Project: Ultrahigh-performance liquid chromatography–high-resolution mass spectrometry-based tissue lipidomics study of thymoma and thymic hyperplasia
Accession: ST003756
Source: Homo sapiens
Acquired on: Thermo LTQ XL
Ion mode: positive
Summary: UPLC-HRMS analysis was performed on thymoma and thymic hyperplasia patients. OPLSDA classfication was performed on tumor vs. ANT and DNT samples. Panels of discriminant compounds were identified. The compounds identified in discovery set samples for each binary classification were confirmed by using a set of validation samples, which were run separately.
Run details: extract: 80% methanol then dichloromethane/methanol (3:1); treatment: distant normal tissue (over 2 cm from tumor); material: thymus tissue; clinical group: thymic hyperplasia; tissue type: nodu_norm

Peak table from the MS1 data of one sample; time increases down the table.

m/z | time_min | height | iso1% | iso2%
940.794 | 15.26 | 5.0e3 | 72 | -
384.376 | 15.26 | 4.9e3 | - | -
800.580 | 15.26 | 4.2e3 | - | -
781.673 | 15.26 | 3.5e3 | - | -
384.400 | 15.26 | 3.3e3 | - | -
200.148 | 15.27 | 7.4e3 | - | -
663.531 | 15.27 | 3.9e3 | - | -
301.141 | 15.27 | 3.1e3 | - | -
593.596 | 15.27 | 3.0e3 | - | -
619.525 | 15.29 | 7.3e3 | - | -
679.706 | 15.29 | 7.2e3 | 56 | -
339.334 | 15.29 | 4.0e3 | - | -
919.740 | 15.29 | 2.8e3 | - | -
647.557 | 15.31 | 9.1e3 | - | -
710.627 | 15.31 | 8.1e3 | 42 | -
765.678 | 15.31 | 7.7e3 | - | -
773.271 | 15.31 | 4.5e3 | - | -
780.678 | 15.31 | 3.8e3 | - | -
856.714 | 15.31 | 3.6e3 | - | -
151.061 | 15.31 | 3.2e3 | - | -
753.641 | 15.31 | 2.9e3 | - | -
230.124 | 15.31 | 2.7e3 | - | -
736.642 | 15.32 | 1.2e4 | 55 | -
915.782 | 15.32 | 7.8e3 | - | -
913.767 | 15.32 | 4.0e3 | - | -
133.105 | 15.32 | 3.1e3 | - | -
130.086 | 15.34 | 7.2e3 | - | -
848.288 | 15.34 | 5.8e3 | - | -
330.264 | 15.34 | 3.4e3 | - | -
319.303 | 15.34 | 2.7e3 | - | -
116.107 | 15.36 | 9.0e3 | - | -
764.674 | 15.36 | 7.4e3 | - | -
272.938 | 15.36 | 5.9e3 | - | -
213.005 | 15.36 | 5.4e3 | - | -
504.477 | 15.36 | 4.1e3 | - | -
648.560 | 15.36 | 3.8e3 | - | -
386.359 | 15.36 | 3.8e3 | - | -
932.805 | 15.36 | 3.6e3 | - | -
887.750 | 15.36 | 3.1e3 | - | -
846.290 | 15.37 | 1.4e4 | - | -
695.701 | 15.37 | 1.1e4 | 54 | -
632.632 | 15.37 | 7.9e3 | 43 | -
672.624 | 15.37 | 6.6e3 | 42 | -
780.669 | 15.37 | 6.1e3 | - | -
980.275 | 15.37 | 5.4e3 | - | -
690.783 | 15.37 | 4.2e3 | - | -
909.714 | 15.37 | 4.0e3 | 59 | -
265.144 | 15.37 | 3.9e3 | - | -
618.304 | 15.37 | 3.4e3 | - | -
744.652 | 15.37 | 2.7e3 | - | -
670.632 | 15.39 | 6.7e3 | - | -
429.379 | 15.39 | 5.6e3 | - | -
158.118 | 15.39 | 3.5e3 | - | -
118.122 | 15.39 | 3.2e3 | - | -
406.917 | 15.39 | 2.9e3 | - | -
635.500 | 15.39 | 2.9e3 | - | -
788.673 | 15.41 | 8.6e3 | - | -
981.277 | 15.41 | 5.5e3 | 70 | -
808.700 | 15.41 | 4.3e3 | - | -
182.165 | 15.41 | 3.1e3 | - | -
339.329 | 15.41 | 3.1e3 | - | -
843.729 | 15.42 | 1.5e4 | 57 | 23
847.291 | 15.42 | 9.1e3 | - | -
762.659 | 15.42 | 8.9e3 | 56 | -
893.719 | 15.42 | 5.7e3 | 64 | -
908.790 | 15.42 | 4.5e3 | - | -
620.529 | 15.42 | 2.5e3 | - | -
888.763 | 15.44 | 1.7e4 | 65 | -
914.779 | 15.44 | 1.0e4 | - | -
942.811 | 15.44 | 8.0e3 | - | -
168.123 | 15.44 | 4.8e3 | - | -
242.176 | 15.44 | 4.0e3 | - | -
782.684 | 15.44 | 3.8e3 | - | -
699.594 | 15.44 | 3.5e3 | - | -
192.138 | 15.44 | 3.5e3 | - | -
676.658 | 15.44 | 2.9e3 | - | -
906.774 | 15.46 | 9.8e3 | 62 | -
482.955 | 15.46 | 5.4e3 | - | -
958.805 | 15.46 | 5.1e3 | - | -
830.660 | 15.46 | 3.6e3 | - | -
625.631 | 15.46 | 3.3e3 | - | -
791.694 | 15.46 | 3.2e3 | - | -
131.117 | 15.46 | 3.1e3 | - | -
919.735 | 15.46 | 2.9e3 | - | -
934.806 | 15.47 | 9.2e3 | - | -
814.689 | 15.47 | 9.1e3 | - | -
429.426 | 15.47 | 4.6e3 | - | -
812.672 | 15.47 | 3.4e3 | - | -
180.081 | 15.47 | 3.4e3 | - | -
163.133 | 15.47 | 3.0e3 | - | -
301.140 | 15.47 | 2.6e3 | - | -
842.721 | 15.49 | 6.7e3 | - | -
836.732 | 15.49 | 5.0e3 | - | -
409.017 | 15.49 | 2.7e3 | - | -
384.357 | 15.51 | 2.3e4 | - | -
429.415 | 15.51 | 2.0e4 | - | -
429.395 | 15.51 | 1.5e4 | - | -
429.420 | 15.51 | 1.4e4 | - | -
385.342 | 15.51 | 8.6e3 | - | -
961.825 | 15.51 | 3.8e3 | - | -
387.356 | 15.51 | 2.9e3 | - | -
406.338 | 15.51 | 2.8e3 | - | -
424.300 | 15.51 | 2.6e3 | - | -
384.325 | 15.52 | 8.7e3 | - | -
384.371 | 15.52 | 8.6e3 | - | -
458.438 | 15.52 | 8.6e3 | - | -
933.792 | 15.52 | 7.9e3 | - | -
339.330 | 15.52 | 4.3e3 | - | -
408.337 | 15.52 | 3.5e3 | - | -
508.544 | 15.52 | 3.5e3 | - | -
144.065 | 15.52 | 3.0e3 | - | -
458.403 | 15.52 | 2.9e3 | - | -
911.725 | 15.52 | 2.7e3 | - | -
959.809 | 15.54 | 3.9e3 | - | -
384.311 | 15.54 | 3.4e3 | - | -
328.284 | 15.54 | 2.9e3 | - | -
950.802 | 15.54 | 2.9e3 | - | -
194.117 | 15.54 | 2.9e3 | - | -
310.310 | 15.54 | 2.8e3 | - | -
436.349 | 15.54 | 2.6e3 | - | -
237.112 | 15.56 | 4.4e3 | - | -
158.117 | 15.56 | 3.7e3 | - | -
682.486 | 15.56 | 3.1e3 | - | -
384.392 | 15.56 | 3.0e3 | - | -
838.750 | 15.56 | 2.7e3 | - | -
174.055 | 15.56 | 2.7e3 | - | -
916.795 | 15.57 | 2.2e4 | 53 | -
837.735 | 15.57 | 3.4e3 | - | -
652.659 | 15.57 | 3.3e3 | - | -
750.658 | 15.57 | 2.9e3 | - | -
862.747 | 15.59 | 7.1e3 | - | -
892.779 | 15.59 | 3.5e3 | - | -
453.387 | 15.59 | 3.5e3 | - | -
145.017 | 15.59 | 3.1e3 | - | -
795.689 | 15.59 | 2.6e3 | - | -
1047.797 | 15.59 | 2.5e3 | - | -
429.392 | 15.61 | 1.1e4 | - | -
198.275 | 15.61 | 1.1e4 | - | -
139.050 | 15.61 | 4.8e3 | - | -
408.335 | 15.61 | 4.8e3 | - | -
117.138 | 15.61 | 3.6e3 | - | -
111.055 | 15.61 | 3.6e3 | - | -
241.538 | 15.61 | 2.6e3 | - | -
848.297 | 15.61 | 2.5e3 | - | -
664.659 | 15.62 | 5.0e3 | - | -
338.324 | 15.64 | 6.1e3 | - | -
133.105 | 15.64 | 4.1e3 | - | -
445.400 | 15.64 | 3.4e3 | - | -
429.429 | 15.66 | 5.3e3 | - | -
867.704 | 15.66 | 3.7e3 | - | -
152.071 | 15.66 | 3.5e3 | - | -
909.713 | 15.66 | 2.9e3 | - | -
151.061 | 15.66 | 2.7e3 | - | -
850.747 | 15.66 | 2.6e3 | - | -
429.342 | 15.66 | 2.6e3 | - | -
359.010 | 15.66 | 2.5e3 | - | -
920.309 | 15.67 | 1.5e4 | - | -
921.309 | 15.67 | 1.4e4 | 69 | 48
892.736 | 15.67 | 9.2e3 | 69 | -
200.143 | 15.67 | 7.6e3 | - | -
863.751 | 15.67 | 5.3e3 | - | -
295.004 | 15.67 | 4.9e3 | - | -
157.134 | 15.67 | 4.7e3 | - | -
384.336 | 15.69 | 2.0e4 | - | -
457.399 | 15.69 | 8.5e3 | - | -
943.814 | 15.69 | 5.3e3 | - | -
960.821 | 15.69 | 4.6e3 | - | -
273.494 | 15.69 | 4.2e3 | - | -
187.047 | 15.69 | 3.3e3 | - | -
103.094 | 15.69 | 2.7e3 | - | -
733.572 | 15.69 | 2.5e3 | - | -
738.659 | 15.71 | 2.9e4 | 44 | -
712.643 | 15.71 | 2.2e4 | 49 | -
766.691 | 15.71 | 1.6e4 | - | -
429.395 | 15.71 | 1.2e4 | - | -
104.070 | 15.71 | 9.9e3 | - | -
743.614 | 15.71 | 4.0e3 | - | -
330.264 | 15.71 | 4.0e3 | - | -
198.197 | 15.71 | 2.9e3 | - | -
228.990 | 15.71 | 2.5e3 | - | -
338.330 | 15.72 | 9.3e3 | - | -
1054.294 | 15.72 | 4.2e3 | 79 | 89
298.347 | 15.72 | 3.1e3 | - | -
897.749 | 15.74 | 4.1e3 | - | -
768.698 | 15.74 | 4.1e3 | - | -
800.570 | 15.74 | 4.1e3 | - | -
921.753 | 15.74 | 3.6e3 | - | -
789.680 | 15.74 | 3.4e3 | - | -
636.664 | 15.74 | 3.3e3 | - | -
792.706 | 15.76 | 3.8e4 | 47 | 10
769.629 | 15.76 | 8.0e3 | 65 | -
785.603 | 15.76 | 6.6e3 | 48 | -
100.075 | 15.76 | 4.1e3 | - | -
224.956 | 15.76 | 4.1e3 | - | -
307.055 | 15.76 | 3.9e3 | - | -
966.181 | 15.76 | 3.6e3 | - | -
392.293 | 15.76 | 3.2e3 | - | -
431.383 | 15.76 | 2.8e3 | - | -
141.113 | 15.77 | 5.9e3 | - | -
338.317 | 15.77 | 4.1e3 | - | -
189.097 | 15.79 | 2.3e4 | - | -
200.146 | 15.79 | 7.6e3 | - | -
837.648 | 15.79 | 4.7e3 | - | -
820.729 | 15.79 | 4.1e3 | - | -
924.314 | 15.79 | 3.2e3 | - | -
241.549 | 15.79 | 2.7e3 | - | -
191.094 | 15.79 | 2.6e3 | - | -
795.645 | 15.81 | 7.1e3 | - | -
718.814 | 15.81 | 3.8e3 | - | -
272.222 | 15.81 | 3.6e3 | - | -
429.434 | 15.81 | 3.5e3 | - | -
182.165 | 15.81 | 3.4e3 | - | -
618.360 | 15.81 | 2.7e3 | - | -
821.661 | 15.82 | 1.4e4 | 56 | -
837.634 | 15.82 | 1.1e4 | 50 | -
121.127 | 15.82 | 2.9e3 | - | -
869.721 | 15.82 | 2.8e3 | - | -
455.419 | 15.84 | 3.2e3 | - | -
923.767 | 15.84 | 2.8e3 | - | -
937.726 | 15.84 | 2.6e3 | - | -
890.779 | 15.86 | 3.6e4 | 51 | -
918.810 | 15.86 | 2.8e4 | 61 | -
819.725 | 15.86 | 1.3e4 | 22 | -
840.704 | 15.86 | 9.1e3 | 64 | -
864.782 | 15.86 | 4.8e3 | - | -
796.649 | 15.86 | 4.2e3 | - | -
230.124 | 15.86 | 3.3e3 | - | -
878.781 | 15.86 | 2.7e3 | - | -
324.217 | 15.87 | 1.2e4 | - | -
895.735 | 15.87 | 7.5e3 | 86 | -
384.323 | 15.87 | 7.2e3 | - | -
847.676 | 15.87 | 6.4e3 | - | -
866.721 | 15.87 | 5.5e3 | - | -
811.619 | 15.87 | 5.2e3 | 61 | -
152.070 | 15.87 | 5.1e3 | - | -
867.725 | 15.87 | 4.9e3 | - | -
224.956 | 15.87 | 4.4e3 | - | -
426.321 | 15.87 | 3.0e3 | - | -
384.396 | 15.87 | 2.9e3 | - | -
936.821 | 15.87 | 2.7e3 | - | -
871.756 | 15.89 | 1.4e4 | 27 | 16
864.763 | 15.89 | 1.4e4 | 56 | -
863.651 | 15.89 | 7.9e3 | 51 | -
966.170 | 15.89 | 4.3e3 | - | -
428.391 | 15.89 | 4.0e3 | - | -
161.071 | 15.89 | 4.0e3 | - | -
171.067 | 15.89 | 3.9e3 | - | -
339.334 | 15.89 | 3.9e3 | - | -
911.708 | 15.89 | 3.7e3 | 54 | -
429.438 | 15.89 | 2.8e3 | - | -
362.326 | 15.89 | 2.7e3 | - | -
163.133 | 15.89 | 2.5e3 | - | -
752.674 | 15.91 | 8.9e3 | 57 | -
384.391 | 15.91 | 4.0e3 | - | -
908.747 | 15.92 | 3.1e4 | 63 | 21
385.341 | 15.92 | 7.0e3 | - | -
889.666 | 15.92 | 6.9e3 | - | -
893.738 | 15.92 | 6.2e3 | - | -
885.671 | 15.92 | 4.5e3 | 75 | -
894.799 | 15.92 | 4.4e3 | - | -
294.982 | 15.92 | 4.2e3 | - | -
848.682 | 15.92 | 4.0e3 | - | -
386.360 | 15.92 | 3.5e3 | - | -
430.398 | 15.92 | 3.2e3 | - | -
384.306 | 15.92 | 3.1e3 | - | -
430.421 | 15.92 | 2.6e3 | - | -
200.141 | 15.94 | 8.4e3 | - | -
432.236 | 15.94 | 5.2e3 | - | -
144.065 | 15.94 | 3.0e3 | - | -
850.747 | 15.94 | 2.6e3 | - | -
899.707 | 15.96 | 2.0e4 | 59 | -
915.683 | 15.96 | 1.8e4 | 63 | -
944.767 | 15.96 | 1.4e4 | 62 | 18
944.826 | 15.96 | 8.1e3 | - | -
434.322 | 15.96 | 7.1e3 | - | -
429.367 | 15.96 | 7.1e3 | - | -
866.780 | 15.96 | 5.8e3 | - | -
197.027 | 15.96 | 3.9e3 | - | -
912.762 | 15.96 | 2.8e3 | - | -
384.401 | 15.96 | 2.8e3 | - | -
769.692 | 15.96 | 2.6e3 | - | -
994.328 | 15.97 | 2.0e4 | 73 | 57
778.691 | 15.97 | 1.3e4 | 52 | -
918.753 | 15.97 | 9.6e3 | 66 | -
384.382 | 15.97 | 6.2e3 | - | -
890.668 | 15.97 | 4.3e3 | - | -
1128.317 | 15.97 | 3.9e3 | 97 | 91
726.658 | 15.97 | 3.6e3 | - | -
873.692 | 15.99 | 6.3e3 | 67 | -
972.799 | 15.99 | 6.1e3 | 87 | -
830.721 | 15.99 | 5.6e3 | 63 | -
384.378 | 15.99 | 4.4e3 | - | -
229.199 | 15.99 | 4.2e3 | - | -
166.086 | 15.99 | 3.8e3 | - | -
339.337 | 15.99 | 3.1e3 | - | -
296.258 | 15.99 | 2.9e3 | - | -
847.819 | 15.99 | 2.8e3 | - | -
680.689 | 15.99 | 2.8e3 | - | -
945.829 | 16.01 | 4.5e3 | - | -
151.035 | 16.01 | 3.9e3 | - | -
833.742 | 16.01 | 2.7e3 | - | -
191.095 | 16.01 | 2.6e3 | - | -
802.763 | 16.02 | 6.3e3 | 48 | -
925.794 | 16.02 | 3.2e3 | - | -
805.708 | 16.04 | 6.0e3 | - | -
118.122 | 16.04 | 4.0e3 | - | -
384.310 | 16.04 | 3.9e3 | - | -
124.039 | 16.04 | 3.1e3 | - | -
158.964 | 16.06 | 3.6e3 | - | -
186.149 | 16.06 | 3.3e3 | - | -
856.736 | 16.07 | 7.1e3 | 51 | -
745.628 | 16.07 | 5.0e3 | - | -
339.332 | 16.07 | 3.7e3 | - | -
146.081 | 16.07 | 3.3e3 | - | -
286.238 | 16.07 | 3.2e3 | - | -
174.055 | 16.07 | 2.5e3 | - | -
485.466 | 16.09 | 2.0e4 | 33 | -
384.335 | 16.09 | 1.5e4 | - | -
771.645 | 16.09 | 9.6e3 | 54 | -
787.618 | 16.09 | 6.7e3 | 51 | -
175.163 | 16.09 | 5.9e3 | - | -
882.750 | 16.09 | 4.7e3 | - | -
117.146 | 16.09 | 4.2e3 | - | -
384.386 | 16.09 | 3.8e3 | - | -
770.713 | 16.09 | 2.9e3 | - | -
115.086 | 16.09 | 2.6e3 | - | -
804.706 | 16.11 | 9.9e3 | - | -
384.367 | 16.11 | 7.9e3 | - | -
471.450 | 16.11 | 5.1e3 | - | -
429.427 | 16.11 | 4.5e3 | - | -
209.153 | 16.11 | 3.7e3 | - | -
139.123 | 16.11 | 3.4e3 | - | -
362.151 | 16.11 | 2.5e3 | - | -
797.661 | 16.12 | 2.7e4 | 56 | 16
114.066 | 16.12 | 2.1e4 | - | -
813.635 | 16.12 | 1.8e4 | 54 | -
1181.004 | 16.12 | 5.1e3 | 59 | -
281.267 | 16.12 | 2.5e3 | - | -
823.677 | 16.14 | 3.5e4 | 48 | 14
839.650 | 16.14 | 2.4e4 | 62 | 17
849.693 | 16.17 | 4.4e4 | 49 | 14
865.666 | 16.17 | 3.4e4 | 52 | 21
920.826 | 16.17 | 1.2e4 | - | -
821.723 | 16.17 | 5.3e3 | - | -
947.844 | 16.17 | 5.0e3 | - | -
889.767 | 16.17 | 3.3e3 | - | -
384.357 | 16.19 | 2.5e4 | 27 | -
429.394 | 16.19 | 1.1e4 | - | -
200.145 | 16.19 | 1.0e4 | - | -
385.342 | 16.19 | 8.6e3 | - | -
818.696 | 16.19 | 5.7e3 | - | -
111.055 | 16.19 | 3.4e3 | - | -
818.684 | 16.19 | 3.1e3 | - | -
896.742 | 16.20 | 1.5e4 | 56 | 40
870.725 | 16.20 | 9.1e3 | - | -
897.818 | 16.20 | 6.2e3 | - | -
338.324 | 16.20 | 6.0e3 | - | -
818.759 | 16.20 | 4.4e3 | - | -
102.757 | 16.22 | 2.7e4 | 10 | -
198.279 | 16.22 | 1.4e4 | - | -
921.828 | 16.22 | 9.4e3 | 32 | -
102.869 | 16.22 | 9.2e3 | - | -
938.813 | 16.22 | 6.9e3 | 70 | -
194.060 | 16.22 | 4.3e3 | - | -
682.486 | 16.22 | 3.1e3 | - | -
217.692 | 16.22 | 3.0e3 | - | -
212.149 | 16.22 | 3.0e3 | - | -
198.357 | 16.22 | 2.8e3 | - | -
186.149 | 16.22 | 2.8e3 | - | -
524.666 | 16.22 | 2.6e3 | - | -
1068.347 | 16.24 | 1.5e4 | 97 | 85
893.798 | 16.24 | 1.3e4 | - | -
338.335 | 16.24 | 6.4e3 | - | -
966.180 | 16.24 | 5.2e3 | - | -
224.196 | 16.24 | 4.1e3 | - | -
844.702 | 16.24 | 3.8e3 | - | -
952.832 | 16.24 | 3.7e3 | - | -
618.357 | 16.24 | 3.7e3 | - | -
163.133 | 16.24 | 3.5e3 | - | -
843.732 | 16.24 | 3.0e3 | - | -
315.490 | 16.24 | 3.0e3 | - | -
279.093 | 16.24 | 2.8e3 | - | -
894.680 | 16.24 | 2.8e3 | - | -
891.683 | 16.25 | 4.2e4 | 60 | -
974.815 | 16.25 | 1.2e4 | 90 | -
200.147 | 16.25 | 9.8e3 | - | -
755.693 | 16.25 | 8.9e3 | 28 | -
925.724 | 16.25 | 8.0e3 | 90 | -
898.813 | 16.25 | 5.9e3 | - | -
800.574 | 16.25 | 5.7e3 | - | -
339.330 | 16.25 | 5.5e3 | - | -
176.107 | 16.25 | 5.5e3 | - | -
940.795 | 16.25 | 4.9e3 | - | -
951.738 | 16.25 | 4.6e3 | - | -
178.159 | 16.25 | 4.6e3 | - | -
912.776 | 16.25 | 4.4e3 | - | -
879.743 | 16.25 | 4.0e3 | - | -
915.785 | 16.25 | 3.5e3 | - | -
136.061 | 16.25 | 3.5e3 | - | -
782.707 | 16.25 | 3.3e3 | - | -
